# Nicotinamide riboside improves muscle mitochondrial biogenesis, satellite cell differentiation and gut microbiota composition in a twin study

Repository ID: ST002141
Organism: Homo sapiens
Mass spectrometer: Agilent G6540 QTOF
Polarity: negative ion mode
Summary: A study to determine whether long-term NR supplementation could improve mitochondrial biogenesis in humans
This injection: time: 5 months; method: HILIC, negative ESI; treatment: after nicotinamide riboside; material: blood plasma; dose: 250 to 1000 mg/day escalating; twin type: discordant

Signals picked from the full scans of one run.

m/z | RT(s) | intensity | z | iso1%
504.998 | 506 | 8.4e2 | - | -
386.993 | 506 | 8.0e2 | - | -
697.009 | 506 | 9.5e2 | - | -
274.994 | 506 | 8.7e2 | - | -
340.999 | 506 | 8.2e2 | - | -
294.989 | 508 | 7.9e2 | - | -
584.997 | 508 | 7.9e2 | - | -
306.997 | 508 | 7.9e2 | - | -
374.992 | 509 | 9.8e2 | - | -
266.991 | 509 | 8.1e2 | - | -
326.991 | 509 | 1.2e3 | - | -
472.995 | 509 | 9.9e2 | - | -
420.992 | 509 | 8.6e2 | - | -
500.994 | 509 | 8.4e2 | - | -
650.997 | 510 | 8.2e2 | - | -
358.996 | 511 | 1.1e3 | - | -
514.995 | 511 | 8.5e2 | - | -
598.996 | 511 | 8.4e2 | - | -
482.996 | 511 | 9.2e2 | - | -
677.006 | 511 | 8.2e2 | - | -
534.993 | 511 | 8.1e2 | - | -
244.987 | 512 | 1.1e3 | - | -
490.997 | 512 | 8.3e2 | - | -
466.995 | 513 | 9.4e2 | - | -
218.988 | 513 | 9.3e2 | - | -
376.995 | 513 | 9.1e2 | - | -
524.999 | 513 | 9.4e2 | - | -
334.995 | 513 | 9.3e2 | - | -
733.012 | 514 | 8.3e2 | - | -
468.997 | 515 | 7.9e2 | - | -
533.001 | 516 | 8.2e2 | - | -
423.001 | 516 | 8.1e2 | - | -
450.993 | 516 | 8.1e2 | - | -
324.992 | 517 | 9.3e2 | - | -
520.993 | 517 | 7.9e2 | - | -
503.000 | 517 | 9.8e2 | - | -
418.995 | 517 | 9.3e2 | - | -
567.002 | 517 | 8.2e2 | - | -
318.983 | 518 | 9.3e2 | - | -
308.998 | 519 | 1.1e3 | - | -
424.987 | 519 | 8.0e2 | - | -
316.990 | 519 | 7.8e2 | - | -
390.998 | 520 | 1.1e3 | - | -
563.000 | 520 | 8.5e2 | - | -
296.997 | 520 | 8.2e2 | - | -
450.987 | 520 | 8.4e2 | - | -
521.004 | 520 | 8.0e2 | - | -
506.998 | 521 | 7.8e2 | - | -
300.993 | 522 | 9.7e2 | - | -
448.996 | 522 | 8.8e2 | - | -
326.994 | 522 | 1.1e3 | - | -
436.992 | 522 | 9.1e2 | - | -
368.989 | 522 | 8.1e2 | - | -
581.007 | 523 | 7.9e2 | - | -
341.005 | 524 | 9.8e2 | - | -
598.996 | 524 | 8.7e2 | - | -
555.000 | 524 | 7.8e2 | - | -
485.000 | 524 | 9.0e2 | - | -
396.995 | 525 | 9.1e2 | - | -
488.996 | 525 | 1.0e3 | - | -
432.996 | 525 | 9.1e2 | - | -
615.004 | 525 | 8.4e2 | - | -
594.998 | 526 | 8.5e2 | - | -
376.991 | 526 | 8.1e2 | - | -
569.002 | 527 | 8.8e2 | - | -
420.997 | 527 | 8.4e2 | - | -
92.007 | 527 | 8.1e2 | - | -
244.987 | 527 | 1.0e3 | - | -
350.991 | 528 | 9.5e2 | - | -
483.000 | 528 | 8.0e2 | - | -
430.997 | 528 | 7.9e2 | - | -
322.995 | 528 | 7.8e2 | - | -
276.993 | 528 | 1.1e3 | - | -
226.995 | 529 | 8.5e2 | - | -
400.994 | 530 | 9.6e2 | - | -
314.990 | 530 | 8.5e2 | - | -
494.996 | 530 | 8.4e2 | - | -
438.997 | 530 | 8.5e2 | - | -
490.996 | 530 | 7.9e2 | - | -
718.999 | 531 | 8.1e2 | - | -
759.007 | 531 | 8.4e2 | - | -
523.000 | 532 | 1.1e3 | - | -
637.000 | 533 | 8.0e2 | - | -
258.999 | 533 | 8.5e2 | - | -
218.988 | 533 | 8.4e2 | - | -
368.991 | 533 | 8.0e2 | - | -
426.992 | 533 | 7.9e2 | - | -
256.988 | 534 | 8.0e2 | - | -
466.993 | 534 | 7.9e2 | - | -
450.993 | 535 | 8.1e2 | - | -
386.991 | 537 | 9.3e2 | - | -
338.998 | 537 | 7.9e2 | - | -
649.000 | 537 | 7.9e2 | - | -
494.998 | 537 | 7.9e2 | - | -
520.999 | 538 | 9.6e2 | - | -
668.995 | 538 | 8.2e2 | - | -
294.986 | 538 | 9.8e2 | - | -
336.991 | 538 | 9.0e2 | - | -
613.001 | 538 | 8.5e2 | - | -
312.992 | 539 | 8.8e2 | - | -
